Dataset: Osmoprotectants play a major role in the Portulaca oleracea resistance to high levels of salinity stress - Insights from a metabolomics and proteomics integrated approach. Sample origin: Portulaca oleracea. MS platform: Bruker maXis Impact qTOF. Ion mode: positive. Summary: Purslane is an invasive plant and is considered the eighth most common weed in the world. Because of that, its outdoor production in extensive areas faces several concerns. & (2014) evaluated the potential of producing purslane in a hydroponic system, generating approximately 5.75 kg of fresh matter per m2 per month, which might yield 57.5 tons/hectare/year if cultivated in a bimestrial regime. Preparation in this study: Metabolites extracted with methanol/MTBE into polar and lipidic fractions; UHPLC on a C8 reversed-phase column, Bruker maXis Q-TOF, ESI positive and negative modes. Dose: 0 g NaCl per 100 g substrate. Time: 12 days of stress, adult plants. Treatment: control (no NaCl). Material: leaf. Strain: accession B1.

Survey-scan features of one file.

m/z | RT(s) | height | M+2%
329.2 | 5 | 8.4e3 | -
217.0 | 5 | 3.4e3 | -
301.1 | 5 | 4.4e4 | 3
413.3 | 5 | 2.6e4 | -
199.1 | 5 | 1.7e4 | -
368.4 | 5 | 1.5e4 | -
469.3 | 5 | 1.3e4 | -
284.3 | 5 | 9.6e3 | -
873.3 | 5 | 8.9e3 | -
550.6 | 5 | 8.3e3 | -
839.3 | 5 | 7.9e3 | -
441.3 | 5 | 7.2e3 | 27
522.6 | 5 | 4.9e3 | -
691.2 | 5 | 3.9e3 | -
690.2 | 5 | 3.5e3 | -
339.3 | 5 | 3.3e3 | -
591.5 | 5 | 3.2e3 | -
355.3 | 5 | 3.1e3 | -
315.2 | 5 | 6.7e3 | -
353.3 | 5 | 6.7e3 | -
668.9 | 5 | 5.6e3 | -
360.3 | 5 | 5.5e3 | -
271.2 | 5 | 4.5e3 | -
178.1 | 5 | 4.3e3 | -
261.1 | 5 | 3.8e3 | -
393.3 | 5 | 3.7e3 | -
325.2 | 5 | 3.7e3 | -
537.3 | 5 | 3.2e3 | -
91.0 | 6 | 1.3e5 | -
566.9 | 6 | 1.1e5 | 3
159.0 | 6 | 1.1e5 | -
770.9 | 6 | 8.8e4 | 5
634.9 | 6 | 8.3e4 | -
242.9 | 6 | 5.1e3 | -
227.0 | 6 | 9.3e5 | 1
362.9 | 6 | 2.6e5 | 2
430.9 | 6 | 2.6e5 | 2
498.9 | 6 | 9.5e4 | 4
974.8 | 6 | 4.8e4 | -
294.9 | 6 | 4.4e4 | -
